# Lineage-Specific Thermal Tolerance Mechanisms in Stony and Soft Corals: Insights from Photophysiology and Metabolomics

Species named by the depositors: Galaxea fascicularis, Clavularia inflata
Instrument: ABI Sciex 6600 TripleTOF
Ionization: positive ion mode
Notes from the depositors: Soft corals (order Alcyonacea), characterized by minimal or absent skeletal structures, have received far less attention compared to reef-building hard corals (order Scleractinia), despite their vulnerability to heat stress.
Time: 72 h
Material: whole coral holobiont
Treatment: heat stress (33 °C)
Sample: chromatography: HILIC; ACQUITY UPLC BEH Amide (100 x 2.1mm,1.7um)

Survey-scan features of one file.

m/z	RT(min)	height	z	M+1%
199.075	0.57	4.1e6	-	-
766.453	0.58	1.3e7	-	-
253.159	0.58	1.2e7	-	-
187.112	0.58	1.2e7	-	-
213.091	0.58	1.2e7	-	-
213.127	0.58	1.1e7	-	-
143.086	0.58	1.1e7	-	-
173.096	0.58	1.1e7	-	-
185.096	0.58	1.1e7	-	-
175.112	0.58	1.1e7	-	-
211.112	0.58	1.0e7	-	-
153.070	0.58	1.0e7	-	-
161.096	0.58	1.0e7	-	-
177.091	0.58	9.6e6	-	-
163.075	0.58	9.5e6	-	-
241.195	0.58	9.0e6	-	-
227.143	0.58	9.0e6	-	-
269.154	0.58	9.0e6	-	-
115.054	0.58	9.0e6	-	-
771.408	0.58	8.5e6	-	-
159.080	0.58	7.9e6	-	-
147.081	0.58	7.4e6	-	-
237.164	0.58	7.3e6	-	-
128.062	0.58	7.1e6	-	-
255.174	0.58	7.0e6	-	-
129.070	0.58	6.8e6	-	-
471.310	0.58	6.7e6	-	-
239.143	0.58	6.5e6	-	-
418.259	0.58	6.5e6	-	-
156.093	0.58	6.2e6	-	-
197.096	0.58	5.4e6	-	-
180.093	0.58	5.3e6	-	-
372.217	0.58	5.3e6	-	-
332.222	0.58	5.2e6	-	-
436.252	0.58	5.2e6	-	-
177.164	0.58	4.8e6	-	-
209.096	0.58	4.5e6	-	-
141.070	0.58	4.3e6	-	-
165.127	0.58	4.1e6	-	-
182.109	0.58	4.0e6	-	-
433.270	0.59	1.2e7	-	-
420.257	0.59	9.6e6	-	-
179.086	0.59	9.3e6	-	-
221.133	0.59	9.3e6	-	-
256.263	0.59	8.9e6	-	-
657.415	0.59	8.7e6	-	-
658.419	0.59	8.1e6	-	-
199.112	0.59	7.6e6	-	-
235.148	0.59	7.3e6	-	-
149.096	0.59	7.2e6	-	-
623.409	0.59	7.0e6	-	-
193.101	0.59	6.7e6	-	-
342.243	0.59	5.3e6	-	-
329.212	0.59	5.0e6	-	-
307.206	0.59	4.8e6	-	-
154.078	0.59	4.7e6	-	-
277.195	0.59	4.6e6	-	-
177.127	0.59	4.5e6	-	-
639.405	0.59	4.4e6	-	-
151.112	0.59	3.5e6	-	-
233.133	0.59	3.4e6	-	-
123.081	0.59	3.3e6	-	-
435.289	0.59	3.0e6	-	-
163.112	0.60	1.2e7	-	-
380.258	0.60	1.1e7	1	37
580.389	0.60	1.0e7	-	-
340.227	0.60	9.3e6	-	-
347.237	0.60	9.0e6	-	-
373.253	0.60	8.8e6	-	-
417.278	0.60	8.8e6	-	-
207.117	0.60	8.6e6	-	-
215.143	0.60	8.6e6	-	-
267.174	0.60	8.6e6	-	-
361.253	0.60	8.3e6	-	-
391.263	0.60	8.0e6	-	-
233.154	0.60	7.4e6	-	-
249.164	0.60	7.3e6	-	-
221.154	0.60	7.1e6	-	-
189.127	0.60	7.1e6	-	-
270.230	0.60	6.1e6	-	-
295.206	0.60	5.9e6	-	-
243.174	0.60	5.5e6	-	-
365.247	0.60	5.2e6	-	-
229.159	0.60	4.7e6	-	-
333.221	0.60	4.7e6	-	-
399.269	0.60	4.4e6	-	-
275.180	0.60	4.4e6	-	-
569.399	0.60	4.1e6	-	-
389.247	0.60	4.1e6	-	-
293.190	0.60	4.1e6	-	-
640.410	0.60	4.1e6	-	-
551.265	0.61	1.2e7	-	-
245.154	0.61	1.1e7	-	-
263.179	0.61	1.1e7	-	-
265.195	0.61	9.6e6	-	-
551.315	0.61	8.6e6	-	-
596.411	0.61	8.3e6	-	-
645.340	0.61	5.9e6	-	-
331.190	0.61	5.4e6	-	-
247.169	0.61	5.3e6	-	-
438.337	0.61	5.2e6	-	-
377.248	0.61	4.9e6	-	-
660.436	0.61	4.8e6	-	-
320.256	0.61	4.6e6	-	-
191.143	0.61	4.3e6	-	-
298.216	0.61	4.2e6	-	-
273.164	0.61	3.4e6	-	-
207.138	0.61	3.0e6	-	-
421.310	0.62	1.2e7	-	-
296.222	0.62	1.1e7	-	-
396.289	0.62	8.8e6	-	-
409.347	0.62	8.0e6	-	-
429.373	0.62	7.7e6	-	-
95.049	0.62	6.6e6	-	-
329.175	0.62	5.3e6	-	-
311.164	0.62	5.0e6	-	-
353.248	0.62	4.9e6	-	-
275.201	0.62	4.4e6	-	-
629.419	0.62	4.4e6	-	-
109.065	0.62	3.7e6	-	-
456.348	0.63	9.2e6	-	-
411.326	0.63	8.3e6	-	-
427.321	0.63	7.8e6	-	-
489.319	0.63	5.5e6	-	-
453.300	0.63	5.1e6	-	-
409.311	0.63	4.3e6	-	-
473.326	0.65	1.3e7	1	31
289.253	0.65	1.2e7	-	-
206.154	0.65	1.1e7	-	-
470.418	0.65	1.1e7	-	-
477.357	0.65	8.9e6	-	-
413.342	0.65	8.5e6	-	-
442.389	0.65	8.5e6	-	-
456.405	0.65	8.3e6	-	-
611.286	0.65	6.7e6	-	-
445.333	0.65	4.1e6	-	-
179.107	0.65	3.9e6	-	-
434.254	0.65	3.9e6	-	-
357.279	0.65	3.7e6	-	-
168.066	0.66	1.3e7	-	-
257.190	0.66	1.2e7	-	-
590.427	0.66	1.2e7	1	39
393.300	0.66	1.1e7	-	-
319.227	0.66	1.0e7	-	-
126.055	0.66	1.0e7	-	-
179.143	0.66	1.0e7	-	-
239.179	0.66	9.9e6	-	-
259.206	0.66	9.6e6	-	-
293.211	0.66	9.5e6	-	-
305.211	0.66	9.5e6	-	-
355.248	0.66	8.9e6	-	-
355.263	0.66	8.7e6	-	-
376.248	0.66	8.6e6	-	-
378.166	0.66	7.6e6	-	-
307.227	0.66	7.5e6	-	-
203.143	0.66	6.7e6	-	-
448.270	0.66	6.4e6	-	-
84.045	0.66	5.5e6	-	-
345.242	0.66	5.1e6	-	-
277.217	0.66	4.9e6	-	-
138.055	0.66	4.9e6	-	-
257.128	0.66	4.8e6	-	-
472.401	0.66	4.8e6	-	-
277.118	0.66	4.7e6	-	-
426.322	0.66	4.6e6	-	-
613.481	0.66	4.5e6	-	-
405.316	0.66	4.5e6	-	-
396.217	0.66	4.2e6	-	-
185.092	0.66	4.1e6	-	-
214.159	0.66	3.6e6	-	-
305.248	0.66	3.4e6	-	-
231.174	0.66	3.1e6	-	-
243.211	0.66	2.7e6	-	-
636.471	0.67	1.1e7	-	-
789.534	0.67	1.1e7	-	-
429.275	0.67	7.9e6	-	-
313.274	0.67	7.7e6	-	-
734.593	0.67	6.8e6	-	-
612.471	0.67	6.1e6	-	-
605.421	0.67	4.6e6	-	-
316.227	0.67	4.4e6	-	-
332.257	0.67	4.3e6	-	-
181.097	0.67	4.3e6	-	-
589.426	0.67	4.1e6	-	-
392.243	0.68	1.0e7	-	-
612.409	0.68	5.2e6	-	-
554.494	0.69	1.0e7	1	35
752.567	0.69	5.8e6	-	-
774.549	0.69	5.3e6	1	42
451.234	0.69	4.2e6	-	-
398.202	0.69	2.9e6	-	-
376.321	0.69	2.8e6	-	-
590.514	0.69	2.5e6	-	-
574.511	0.69	2.4e6	-	-
395.145	0.69	1.9e6	-	-
554.335	0.69	1.8e6	-	-
356.352	0.70	1.0e7	1	25
738.552	0.70	3.4e6	-	-
120.056	0.72	2.9e6	-	-
517.348	0.72	2.7e6	-	-
